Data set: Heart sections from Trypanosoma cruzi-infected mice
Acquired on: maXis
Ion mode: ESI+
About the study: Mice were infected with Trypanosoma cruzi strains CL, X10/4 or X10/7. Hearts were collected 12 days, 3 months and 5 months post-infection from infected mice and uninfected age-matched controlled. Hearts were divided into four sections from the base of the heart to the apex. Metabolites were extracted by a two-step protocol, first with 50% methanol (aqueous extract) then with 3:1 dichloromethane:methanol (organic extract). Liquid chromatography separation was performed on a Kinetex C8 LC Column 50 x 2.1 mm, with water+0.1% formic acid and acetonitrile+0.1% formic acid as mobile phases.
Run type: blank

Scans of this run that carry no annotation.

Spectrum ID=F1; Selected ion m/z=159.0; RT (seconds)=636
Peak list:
75.0 <7>
76.9 <5>
89.9 <30>
90.9 <100>
98.0 <15>
100.9 <12>
108.0 <22>
109.0 <39>
113.0 <5>
114.0 <16>
115.0 <10>
117.9 <5>
118.9 <8>
125.0 <4>
126.0 <24>
127.0 <6>
129.0 <12>
132.0 <20>
135.9 <11>
147.0 <5>
150.0 <7>
154.0 <14>
$$$$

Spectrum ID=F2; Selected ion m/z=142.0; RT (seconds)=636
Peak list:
75.0 <24>
84.9 <4>
85.0 <18>
85.9 <5>
90.9 <100>
92.0 <7>
98.0 <24>
100.9 <13>
101.9 <6>
103.9 <4>
104.0 <9>
109.0 <23>
114.0 <15>
116.0 <5>
117.0 <10>
117.9 <5>
118.9 <25>
119.0 <11>
132.0 <28>
137.0 <18>
142.0 <5>
142.0 <4>
$$$$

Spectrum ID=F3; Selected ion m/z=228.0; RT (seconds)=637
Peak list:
75.0 <19>
85.0 <36>
90.9 <61>
92.0 <21>
98.0 <22>
105.9 <17>
109.0 <19>
114.0 <23>
115.0 <29>
118.9 <94>
126.0 <20>
129.0 <26>
132.0 <66>
135.9 <36>
137.0 <100>
145.9 <23>
147.0 <25>
154.0 <23>
163.9 <54>
182.0 <63>
187.0 <42>
205.0 <15>
$$$$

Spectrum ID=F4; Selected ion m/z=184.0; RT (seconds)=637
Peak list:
75.0 <10>
85.0 <10>
90.9 <36>
94.0 <5>
98.0 <61>
99.0 <6>
109.0 <17>
114.0 <100>
115.0 <9>
116.0 <19>
117.0 <17>
118.0 <10>
118.9 <18>
127.0 <4>
132.0 <50>
133.0 <8>
137.0 <23>
142.0 <16>
155.0 <11>
157.0 <3>
160.0 <13>
178.0 <4>
$$$$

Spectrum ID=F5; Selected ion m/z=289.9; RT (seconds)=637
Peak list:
85.0 <100>
90.9 <38>
103.0 <44>
109.0 <18>
121.0 <15>
124.1 <38>
129.9 <23>
145.9 <19>
164.9 <33>
180.9 <32>
181.9 <31>
196.9 <20>
198.9 <18>
199.9 <21>
208.9 <25>
215.9 <27>
215.9 <33>
226.9 <50>
237.9 <27>
255.9 <32>
257.9 <17>
265.9 <22>
$$$$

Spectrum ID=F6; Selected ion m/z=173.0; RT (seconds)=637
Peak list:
75.0 <9>
88.0 <9>
89.9 <14>
90.9 <100>
90.9 <19>
91.0 <10>
98.0 <16>
104.9 <10>
108.0 <38>
108.9 <42>
109.0 <23>
117.9 <13>
122.0 <18>
126.0 <35>
126.9 <16>
127.0 <19>
131.0 <31>
131.9 <11>
132.0 <10>
149.0 <31>
149.9 <13>
173.1 <10>
$$$$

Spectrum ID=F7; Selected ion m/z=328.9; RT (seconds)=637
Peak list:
85.0 <7>
114.0 <8>
137.0 <17>
164.9 <16>
178.9 <9>
180.9 <34>
190.9 <26>
197.9 <9>
198.9 <32>
203.0 <9>
207.9 <14>
208.9 <26>
209.9 <7>
215.9 <18>
219.9 <15>
224.9 <37>
225.9 <20>
226.9 <100>
228.9 <9>
254.9 <20>
264.9 <12>
282.9 <22>
$$$$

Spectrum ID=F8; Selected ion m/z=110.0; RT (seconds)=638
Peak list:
75.0 <3>
75.5 <6>
78.0 <3>
84.0 <6>
84.5 <17>
86.0 <7>
86.5 <7>
87.0 <78>
87.5 <9>
90.9 <13>
92.5 <3>
93.0 <3>
93.5 <11>
95.0 <9>
95.5 <12>
96.0 <100>
96.5 <11>
97.0 <5>
98.5 <3>
100.0 <9>
105.0 <12>
106.0 <3>
$$$$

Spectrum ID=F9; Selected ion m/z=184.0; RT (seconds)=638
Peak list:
75.0 <18>
85.0 <12>
90.9 <55>
95.0 <6>
98.0 <86>
99.0 <5>
109.0 <12>
114.0 <93>
115.0 <9>
116.0 <31>
117.0 <18>
118.0 <11>
118.9 <25>
121.0 <5>
127.0 <6>
132.0 <100>
137.0 <37>
142.0 <14>
149.0 <6>
149.0 <5>
155.0 <6>
160.0 <17>
$$$$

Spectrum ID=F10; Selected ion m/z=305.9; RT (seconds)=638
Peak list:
85.0 <40>
91.0 <21>
111.9 <18>
113.9 <20>
127.0 <15>
163.9 <26>
177.9 <17>
179.9 <14>
189.9 <35>
191.9 <27>
195.9 <45>
197.4 <18>
198.9 <60>
199.9 <19>
213.9 <100>
215.9 <36>
223.9 <16>
226.9 <64>
231.9 <21>
253.9 <44>
263.9 <15>
286.3 <18>
$$$$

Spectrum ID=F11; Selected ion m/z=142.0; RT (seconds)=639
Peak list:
75.0 <39>
85.0 <14>
85.4 <5>
85.9 <4>
90.0 <4>
90.9 <100>
91.9 <4>
93.0 <9>
98.0 <39>
100.9 <14>
101.9 <7>
109.0 <32>
114.0 <49>
116.0 <4>
117.0 <7>
118.9 <29>
125.9 <4>
127.0 <9>
132.0 <39>
136.0 <5>
137.0 <51>
142.0 <4>
$$$$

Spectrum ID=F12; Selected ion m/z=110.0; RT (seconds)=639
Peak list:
75.5 <4>
78.0 <3>
84.0 <5>
84.5 <18>
86.0 <7>
87.0 <86>
87.5 <10>
90.9 <18>
93.5 <11>
95.0 <8>
95.5 <9>
96.0 <100>
96.5 <7>
97.0 <5>
98.5 <3>
99.9 <16>
104.0 <2>
105.0 <9>
106.0 <5>
$$$$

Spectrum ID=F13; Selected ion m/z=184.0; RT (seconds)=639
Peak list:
75.0 <16>
84.9 <5>
85.0 <6>
90.9 <56>
98.0 <75>
99.0 <6>
100.9 <9>
109.0 <20>
114.0 <100>
116.0 <23>
117.0 <17>
118.0 <9>
118.9 <23>
127.0 <6>
132.0 <72>
133.0 <6>
133.0 <5>
137.0 <22>
142.0 <12>
150.0 <5>
155.0 <6>
160.0 <17>
$$$$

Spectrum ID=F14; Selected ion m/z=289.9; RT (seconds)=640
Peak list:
85.0 <100>
90.9 <38>
105.0 <16>
109.0 <16>
137.0 <18>
139.0 <17>
145.9 <24>
146.9 <18>
155.0 <18>
163.9 <26>
179.9 <23>
179.9 <16>
180.9 <39>
181.9 <22>
182.9 <18>
192.9 <26>
199.9 <17>
208.9 <32>
210.9 <18>
214.9 <33>
226.9 <36>
237.9 <23>
$$$$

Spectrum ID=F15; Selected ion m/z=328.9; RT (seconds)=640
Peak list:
137.0 <13>
155.0 <8>
162.9 <7>
179.9 <7>
180.9 <28>
181.9 <6>
190.9 <19>
196.9 <11>
197.9 <13>
198.9 <34>
208.9 <24>
214.9 <20>
215.9 <18>
216.9 <8>
219.9 <7>
220.9 <6>
224.9 <8>
226.9 <100>
227.9 <11>
246.9 <6>
254.9 <11>
282.9 <34>
$$$$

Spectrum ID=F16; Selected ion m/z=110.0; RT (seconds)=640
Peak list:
75.5 <7>
78.0 <5>
84.0 <5>
84.5 <12>
86.0 <3>
86.5 <3>
87.0 <87>
87.5 <5>
90.9 <12>
93.0 <3>
93.5 <13>
95.0 <5>
95.5 <5>
96.0 <100>
96.5 <3>
97.0 <7>
98.5 <2>
99.9 <10>
105.0 <14>
106.0 <4>
$$$$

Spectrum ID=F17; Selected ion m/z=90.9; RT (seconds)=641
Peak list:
76.0 <18>
76.5 <100>
77.5 <8>
82.9 <7>
85.5 <96>
86.0 <17>
87.0 <16>
87.5 <73>
88.0 <16>
90.9 <79>
$$$$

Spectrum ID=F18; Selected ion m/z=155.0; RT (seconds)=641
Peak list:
82.0 <9>
85.0 <19>
85.9 <9>
90.9 <100>
98.0 <10>
100.9 <10>
102.9 <9>
103.0 <14>
104.0 <8>
109.0 <57>
109.5 <9>
114.0 <30>
117.0 <8>
118.9 <9>
121.0 <9>
131.0 <7>
132.0 <11>
132.0 <15>
139.0 <17>
146.0 <9>
149.0 <12>
155.0 <8>
$$$$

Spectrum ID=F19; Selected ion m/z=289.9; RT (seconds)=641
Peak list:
85.0 <26>
90.9 <16>
103.0 <26>
139.0 <12>
143.9 <23>
152.0 <14>
161.9 <35>
180.9 <58>
190.9 <29>
198.9 <22>
198.9 <16>
199.9 <16>
208.9 <20>
214.9 <19>
215.9 <51>
220.9 <20>
226.9 <100>
227.9 <20>
237.9 <24>
243.9 <24>
252.9 <13>
264.8 <13>
$$$$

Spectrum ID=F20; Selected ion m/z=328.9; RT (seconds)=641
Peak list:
128.9 <9>
137.0 <12>
178.9 <11>
178.9 <9>
180.9 <20>
189.9 <9>
190.9 <21>
196.9 <8>
197.9 <10>
198.9 <25>
208.9 <45>
214.9 <13>
215.9 <25>
224.9 <8>
225.9 <8>
226.9 <100>
227.9 <8>
237.9 <9>
246.9 <7>
254.9 <8>
264.9 <13>
282.9 <30>
$$$$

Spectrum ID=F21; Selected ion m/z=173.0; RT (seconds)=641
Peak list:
85.0 <11>
89.9 <18>
90.9 <100>
90.9 <16>
99.0 <18>
107.9 <19>
108.9 <52>
117.9 <12>
118.9 <13>
119.0 <12>
122.0 <27>
126.0 <32>
131.0 <26>
131.9 <16>
133.0 <21>
144.9 <13>
149.0 <12>
149.9 <38>
150.0 <12>
150.0 <19>
168.0 <12>
173.1 <15>
$$$$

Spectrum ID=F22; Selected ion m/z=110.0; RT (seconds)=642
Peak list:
75.5 <5>
78.0 <5>
84.0 <5>
84.5 <12>
86.0 <8>
86.5 <3>
87.0 <90>
87.5 <8>
90.9 <13>
93.5 <12>
95.0 <5>
95.5 <4>
96.0 <100>
96.5 <8>
97.0 <5>
98.5 <3>
99.9 <10>
102.5 <3>
105.0 <14>
106.0 <3>
$$$$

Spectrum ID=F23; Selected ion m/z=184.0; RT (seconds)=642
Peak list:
75.0 <12>
85.0 <7>
90.9 <35>
98.0 <62>
99.0 <5>
100.9 <4>
109.0 <17>
114.0 <100>
115.0 <3>
116.0 <13>
117.0 <15>
118.0 <5>
118.9 <24>
127.0 <5>
128.9 <4>
132.0 <68>
133.0 <4>
137.0 <18>
142.0 <9>
150.0 <7>
155.0 <3>
160.0 <11>
$$$$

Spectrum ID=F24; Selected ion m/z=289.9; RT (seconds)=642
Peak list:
85.0 <70>
91.0 <25>
103.0 <34>
127.9 <23>
134.0 <16>
146.9 <18>
179.9 <26>
180.9 <50>
181.9 <27>
182.9 <40>
190.9 <35>
197.9 <24>
198.9 <48>
202.9 <20>
208.9 <32>
214.9 <24>
219.9 <23>
226.9 <100>
237.9 <26>
248.9 <16>
249.9 <16>
256.9 <16>
$$$$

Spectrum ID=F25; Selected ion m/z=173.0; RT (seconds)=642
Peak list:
81.0 <24>
88.0 <13>
89.9 <25>
90.9 <100>
90.9 <15>
93.0 <14>
96.9 <11>
97.0 <27>
102.9 <11>
104.0 <10>
108.0 <19>
108.9 <34>
121.0 <10>
122.0 <10>
126.0 <50>
126.9 <17>
131.0 <35>
131.1 <11>
134.0 <12>
138.0 <11>
149.0 <22>
149.9 <52>
$$$$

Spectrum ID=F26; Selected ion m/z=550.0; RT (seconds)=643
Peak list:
74.9 <45>
85.0 <26>
86.1 <22>
90.9 <37>
95.0 <21>
115.0 <18>
116.0 <100>
134.0 <84>
152.0 <18>
210.9 <18>
245.9 <54>
246.9 <19>
247.9 <32>
266.9 <16>
309.8 <17>
319.7 <16>
319.9 <24>
527.0 <67>
527.5 <28>
528.0 <16>
538.5 <17>
546.0 <17>
$$$$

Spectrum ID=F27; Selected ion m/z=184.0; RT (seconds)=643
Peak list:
75.0 <10>
85.0 <6>
90.9 <36>
92.0 <3>
98.0 <76>
99.0 <6>
100.9 <3>
109.0 <20>
114.0 <100>
115.0 <5>
116.0 <23>
117.0 <11>
118.0 <13>
118.9 <18>
127.0 <3>
132.0 <65>
133.0 <5>
137.0 <25>
142.0 <16>
150.0 <4>
155.0 <6>
160.0 <18>
$$$$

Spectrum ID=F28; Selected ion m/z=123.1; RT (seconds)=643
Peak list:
76.5 <4>
80.1 <8>
82.0 <3>
85.0 <4>
85.5 <4>
88.0 <8>
91.0 <100>
92.0 <3>
98.0 <2>
99.0 <4>
100.0 <94>
100.9 <18>
105.9 <7>
109.0 <33>
109.9 <4>
114.0 <10>
115.9 <3>
118.0 <67>
118.9 <3>
119.0 <3>
123.1 <8>
123.1 <3>
$$$$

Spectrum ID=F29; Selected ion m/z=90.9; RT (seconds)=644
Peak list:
76.5 <100>
84.5 <17>
85.0 <27>
85.5 <37>
85.5 <41>
85.6 <6>
87.2 <12>
87.5 <26>
88.0 <16>
90.9 <63>
$$$$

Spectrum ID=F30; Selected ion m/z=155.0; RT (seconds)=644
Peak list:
77.0 <6>
85.0 <14>
87.0 <7>
88.9 <5>
90.9 <100>
98.0 <15>
100.9 <20>
109.0 <59>
114.0 <23>
114.9 <5>
118.9 <6>
122.0 <5>
123.9 <6>
126.1 <6>
127.0 <8>
128.0 <7>
131.0 <6>
132.0 <16>
137.0 <7>
139.0 <8>
141.0 <16>
147.0 <7>
$$$$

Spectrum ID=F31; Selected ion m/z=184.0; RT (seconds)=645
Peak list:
75.0 <20>
85.0 <9>
90.9 <64>
98.0 <84>
99.0 <6>
100.9 <6>
103.0 <5>
109.0 <14>
114.0 <100>
115.0 <7>
116.0 <27>
117.0 <27>
118.0 <10>
118.9 <26>
127.0 <8>
132.0 <97>
133.0 <6>
137.0 <32>
142.0 <12>
150.0 <4>
155.0 <8>
160.0 <11>
$$$$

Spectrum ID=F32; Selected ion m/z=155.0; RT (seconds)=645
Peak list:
85.0 <5>
85.9 <6>
87.0 <7>
90.9 <100>
92.0 <6>
99.0 <4>
100.9 <19>
104.0 <7>
109.0 <29>
111.0 <7>
114.0 <35>
115.9 <4>
116.0 <11>
118.0 <4>
126.5 <5>
131.9 <5>
132.0 <19>
133.0 <7>
142.0 <4>
147.0 <7>
148.6 <9>
150.0 <11>
$$$$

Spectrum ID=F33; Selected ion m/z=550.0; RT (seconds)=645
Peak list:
74.9 <28>
90.9 <65>
95.0 <26>
114.0 <24>
116.0 <26>
117.0 <25>
134.0 <100>
136.0 <29>
152.0 <30>
176.9 <26>
245.9 <31>
246.9 <33>
247.9 <95>
248.9 <29>
250.9 <24>
255.0 <23>
266.9 <43>
339.9 <24>
372.3 <25>
451.2 <25>
497.2 <29>
527.0 <28>
$$$$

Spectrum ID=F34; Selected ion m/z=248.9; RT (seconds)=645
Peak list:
84.0 <9>
85.0 <100>
90.9 <21>
103.0 <23>
117.0 <12>
124.1 <29>
130.0 <10>
163.9 <10>
170.9 <9>
174.9 <25>
178.9 <10>
182.9 <13>
188.9 <9>
188.9 <14>
192.9 <13>
196.9 <9>
210.9 <17>
211.9 <12>
213.9 <13>
218.4 <10>
219.9 <10>
228.9 <11>
$$$$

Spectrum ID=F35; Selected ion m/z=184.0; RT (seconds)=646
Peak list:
75.0 <17>
85.0 <4>
90.9 <47>
92.0 <3>
98.0 <78>
100.9 <9>
109.0 <14>
114.0 <100>
115.0 <7>
116.0 <20>
117.0 <18>
118.0 <5>
118.9 <20>
127.0 <3>
128.9 <3>
132.0 <84>
133.0 <7>
137.0 <25>
142.0 <5>
150.0 <3>
155.0 <9>
160.0 <12>
$$$$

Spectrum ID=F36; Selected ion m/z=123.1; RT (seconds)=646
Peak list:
76.5 <11>
80.1 <11>
81.9 <6>
83.1 <3>
88.0 <3>
89.0 <3>
89.5 <2>
90.9 <76>
91.9 <2>
97.0 <2>
99.0 <6>
99.9 <100>
100.9 <4>
104.0 <2>
109.0 <29>
114.0 <10>
115.0 <2>
117.0 <2>
118.0 <69>
123.1 <11>
$$$$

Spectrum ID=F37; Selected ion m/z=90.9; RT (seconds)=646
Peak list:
74.9 <17>
76.5 <15>
84.5 <16>
85.5 <24>
85.5 <100>
87.0 <29>
87.5 <59>
88.0 <16>
88.0 <22>
90.9 <84>
91.1 <10>
$$$$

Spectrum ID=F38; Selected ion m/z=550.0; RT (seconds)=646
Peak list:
74.9 <25>
89.0 <19>
90.9 <85>
114.0 <27>
116.0 <66>
134.0 <100>
135.0 <25>
136.0 <30>
152.0 <61>
176.0 <29>
226.9 <22>
245.9 <31>
246.8 <26>
246.9 <20>
247.9 <77>
248.9 <47>
249.9 <24>
264.8 <24>
265.9 <18>
319.9 <23>
339.9 <58>
495.7 <18>
$$$$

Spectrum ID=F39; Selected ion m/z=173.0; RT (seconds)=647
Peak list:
86.0 <18>
89.9 <17>
90.9 <100>
98.0 <22>
99.0 <33>
104.0 <14>
107.9 <17>
108.9 <64>
109.0 <14>
115.9 <15>
118.9 <16>
122.0 <53>
126.0 <36>
128.0 <19>
131.9 <32>
132.0 <24>
133.0 <19>
137.0 <21>
149.0 <24>
149.9 <46>
150.0 <23>
168.0 <20>
$$$$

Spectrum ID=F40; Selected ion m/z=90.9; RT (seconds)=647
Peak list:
75.5 <12>
76.5 <100>
76.7 <11>
78.0 <13>
84.5 <25>
84.5 <13>
85.0 <35>
85.5 <98>
87.5 <6>
87.5 <10>
87.6 <6>
87.6 <4>
88.0 <27>
90.9 <61>
91.0 <4>
$$$$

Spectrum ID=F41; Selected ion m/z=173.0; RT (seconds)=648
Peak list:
81.0 <18>
85.0 <19>
90.9 <100>
91.9 <10>
97.0 <18>
99.0 <22>
108.0 <16>
108.9 <64>
109.0 <14>
115.0 <10>
117.0 <18>
122.0 <59>
126.0 <31>
126.9 <21>
131.9 <13>
131.9 <13>
141.0 <18>
143.9 <15>
145.0 <13>
149.9 <16>
150.0 <19>
168.0 <25>
$$$$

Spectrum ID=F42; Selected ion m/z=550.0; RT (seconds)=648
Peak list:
92.9 <59>
116.0 <38>
130.0 <33>
134.0 <100>
184.0 <21>
212.9 <24>
247.9 <74>
248.9 <26>
250.9 <35>
250.9 <39>
266.9 <23>
274.8 <23>
282.9 <24>
317.9 <32>
321.9 <27>
331.0 <23>
340.9 <22>
342.9 <25>
393.5 <23>
518.0 <22>
526.0 <31>
527.0 <52>
$$$$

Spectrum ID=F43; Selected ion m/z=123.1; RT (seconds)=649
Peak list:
80.1 <12>
81.9 <5>
85.5 <4>
88.0 <4>
90.9 <57>
99.0 <2>
99.0 <2>
99.9 <100>
100.9 <7>
109.0 <31>
114.0 <7>
118.0 <51>
123.1 <14>
$$$$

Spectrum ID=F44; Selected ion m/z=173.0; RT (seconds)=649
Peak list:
74.9 <12>
88.9 <13>
89.9 <24>
90.0 <11>
90.9 <100>
90.9 <46>
91.0 <19>
99.0 <16>
103.0 <19>
104.0 <11>
108.9 <36>
122.0 <60>
126.0 <12>
126.9 <19>
131.9 <25>
133.0 <14>
138.5 <12>
149.9 <30>
150.0 <17>
150.0 <18>
163.0 <13>
173.1 <18>
$$$$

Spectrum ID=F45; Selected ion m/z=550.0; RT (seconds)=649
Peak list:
74.9 <26>
91.0 <22>
100.9 <25>
102.9 <13>
109.0 <17>
116.0 <34>
118.0 <13>
134.0 <100>
136.0 <22>
152.0 <15>
156.9 <12>
171.0 <13>
174.9 <17>
203.0 <24>
235.0 <12>
237.0 <11>
244.9 <12>
245.9 <17>
247.9 <36>
265.9 <17>
319.9 <18>
362.9 <14>
$$$$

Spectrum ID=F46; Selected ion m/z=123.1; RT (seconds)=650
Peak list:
78.0 <3>
79.0 <3>
80.1 <11>
81.1 <3>
83.1 <4>
89.0 <2>
89.0 <2>
90.9 <82>
96.0 <5>
98.5 <3>
98.9 <2>
99.9 <100>
100.9 <3>
109.0 <30>
109.9 <8>
110.9 <3>
114.0 <10>
117.0 <3>
117.9 <3>
118.0 <63>
120.5 <3>
123.1 <24>
$$$$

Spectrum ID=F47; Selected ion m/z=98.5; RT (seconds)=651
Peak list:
75.0 <6>
75.5 <6>
81.9 <4>
84.0 <11>
84.5 <30>
85.1 <4>
86.0 <8>
86.0 <5>
86.5 <4>
87.0 <100>
87.1 <4>
89.0 <5>
90.9 <47>
91.9 <4>
93.0 <8>
93.5 <24>
95.0 <12>
96.0 <55>
96.5 <8>
$$$$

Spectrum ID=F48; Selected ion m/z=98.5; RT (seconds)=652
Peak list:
75.5 <24>
75.6 <4>
78.0 <6>
83.5 <6>
84.0 <5>
84.5 <45>
84.9 <4>
86.0 <9>
86.5 <15>
87.0 <78>
87.0 <4>
88.0 <6>
89.0 <4>
90.6 <4>
90.9 <68>
92.5 <4>
93.0 <4>
93.0 <7>
93.5 <29>
95.5 <9>
96.0 <100>
96.5 <11>
$$$$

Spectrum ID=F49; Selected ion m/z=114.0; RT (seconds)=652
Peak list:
90.9 <100>
100.9 <15>
109.0 <42>
114.0 <3>
$$$$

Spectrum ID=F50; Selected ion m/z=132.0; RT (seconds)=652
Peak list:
78.5 <5>
79.0 <5>
85.5 <5>
86.1 <8>
89.9 <4>
90.9 <22>
90.9 <100>
92.5 <5>
92.9 <7>
97.0 <13>
98.0 <5>
100.9 <10>
108.0 <6>
113.7 <6>
114.0 <10>
117.0 <4>
118.0 <4>
122.0 <4>
126.0 <4>
126.9 <4>
127.0 <9>
132.0 <11>
$$$$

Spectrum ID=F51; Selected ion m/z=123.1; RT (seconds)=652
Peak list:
76.5 <4>
80.1 <9>
80.9 <2>
82.9 <3>
83.1 <7>
83.9 <4>
85.0 <3>
90.9 <72>
96.0 <3>
96.0 <3>
99.9 <100>
100.9 <15>
109.0 <40>
114.0 <3>
117.0 <5>
118.0 <73>
123.1 <11>
$$$$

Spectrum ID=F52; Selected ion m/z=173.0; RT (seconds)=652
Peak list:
84.9 <13>
85.0 <16>
90.9 <66>
91.0 <22>
92.9 <14>
102.9 <20>
108.9 <100>
114.0 <29>
118.9 <19>
122.0 <64>
126.0 <37>
126.9 <18>
127.0 <22>
131.9 <41>
132.0 <13>
149.0 <46>
149.9 <14>
149.9 <43>
150.0 <13>
150.1 <13>
168.0 <17>
173.0 <21>
$$$$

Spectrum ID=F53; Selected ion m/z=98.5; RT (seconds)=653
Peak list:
75.5 <6>
78.0 <5>
83.5 <3>
84.0 <10>
84.5 <30>
85.0 <4>
85.5 <7>
86.0 <8>
86.5 <4>
87.0 <65>
87.5 <9>
89.0 <8>
89.5 <3>
90.9 <59>
92.5 <6>
93.0 <4>
93.5 <10>
94.0 <3>
95.5 <3>
96.0 <100>
96.5 <12>
97.0 <3>
$$$$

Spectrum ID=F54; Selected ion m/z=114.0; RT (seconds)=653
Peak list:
90.9 <100>
91.9 <2>
100.9 <13>
109.0 <32>
114.0 <3>
$$$$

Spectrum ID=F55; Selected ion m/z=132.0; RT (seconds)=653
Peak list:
85.5 <4>
85.9 <4>
86.1 <4>
88.0 <4>
89.0 <4>
90.0 <3>
90.9 <28>
90.9 <4>
90.9 <100>
91.0 <6>
96.4 <5>
97.0 <13>
97.5 <3>
99.0 <5>
100.9 <6>
102.0 <5>
106.0 <5>
108.9 <5>
109.0 <39>
114.0 <6>
127.0 <8>
132.0 <13>
$$$$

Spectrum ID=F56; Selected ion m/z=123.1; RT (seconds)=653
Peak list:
76.5 <9>
79.2 <5>
80.1 <12>
81.0 <4>
81.9 <13>
83.1 <4>
85.0 <3>
91.0 <82>
93.0 <5>
96.0 <4>
98.0 <5>
99.0 <5>
100.0 <100>
100.9 <3>
107.1 <5>
109.0 <37>
114.0 <11>
115.9 <3>
118.0 <58>
119.0 <4>
119.8 <4>
123.1 <12>
$$$$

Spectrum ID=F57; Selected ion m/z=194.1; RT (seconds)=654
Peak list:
85.9 <8>
91.0 <10>
105.0 <11>
107.1 <41>
108.1 <10>
117.9 <10>
124.0 <10>
127.0 <14>
129.0 <9>
129.0 <10>
132.0 <10>
135.0 <100>
140.9 <14>
148.1 <9>
150.9 <12>
170.9 <9>
175.9 <8>
178.9 <10>
180.9 <9>
184.9 <9>
188.9 <33>
194.1 <46>
$$$$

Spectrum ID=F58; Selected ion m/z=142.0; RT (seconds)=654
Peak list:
75.0 <42>
85.0 <37>
85.9 <18>
86.9 <5>
90.9 <100>
94.0 <7>
96.0 <6>
98.0 <57>
100.9 <17>
109.0 <22>
114.0 <21>
116.0 <5>
116.0 <7>
117.0 <28>
118.9 <27>
119.0 <5>
127.0 <19>
128.9 <4>
132.0 <25>
137.0 <50>
137.2 <4>
139.0 <7>
$$$$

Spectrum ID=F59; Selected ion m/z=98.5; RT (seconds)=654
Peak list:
75.0 <5>
75.5 <7>
75.5 <3>
76.5 <2>
78.0 <5>
84.0 <3>
84.5 <30>
85.5 <3>
86.5 <5>
87.0 <86>
87.5 <9>
90.9 <53>
91.8 <3>
91.9 <2>
93.5 <27>
94.0 <2>
95.0 <9>
95.5 <3>
95.9 <2>
96.0 <100>
96.5 <7>
97.0 <2>
$$$$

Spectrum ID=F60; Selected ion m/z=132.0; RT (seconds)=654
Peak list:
86.1 <6>
88.9 <6>
90.9 <25>
90.9 <100>
94.0 <6>
97.0 <6>
99.0 <14>
100.9 <5>
106.0 <12>
106.5 <7>
108.9 <13>
109.0 <27>
114.0 <15>
116.0 <7>
118.9 <6>
119.0 <7>
122.0 <8>
126.9 <5>
127.0 <8>
128.9 <11>
131.9 <6>
132.0 <16>
$$$$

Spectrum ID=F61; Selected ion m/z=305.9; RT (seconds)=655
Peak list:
77.0 <24>
82.8 <21>
85.0 <31>
90.0 <21>
100.9 <22>
163.9 <50>
173.9 <53>
177.9 <31>
179.9 <26>
180.9 <47>
195.0 <41>
197.9 <80>
198.9 <46>
213.9 <66>
215.9 <38>
221.0 <23>
223.9 <30>
226.9 <100>
231.9 <37>
241.9 <32>
253.9 <40>
254.9 <25>
$$$$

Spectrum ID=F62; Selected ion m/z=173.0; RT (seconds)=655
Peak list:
83.1 <10>
85.9 <20>
89.9 <14>
90.9 <100>
91.9 <21>
99.0 <25>
108.0 <18>
108.9 <39>
116.0 <10>
122.0 <20>
126.0 <22>
126.9 <21>
131.0 <21>
131.9 <10>
132.0 <14>
132.0 <14>
149.0 <22>
149.9 <30>
150.0 <18>
155.9 <10>
156.1 <11>
173.1 <18>
$$$$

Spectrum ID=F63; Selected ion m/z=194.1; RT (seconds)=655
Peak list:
85.0 <15>
107.1 <86>
108.1 <11>
109.0 <14>
110.0 <14>
118.9 <9>
120.0 <10>
128.9 <20>
133.0 <9>
135.0 <100>
136.0 <14>
143.0 <12>
145.9 <9>
151.9 <9>
152.1 <16>
152.9 <17>
165.0 <16>
170.9 <14>
184.9 <12>
188.9 <34>
193.9 <14>
194.1 <30>
$$$$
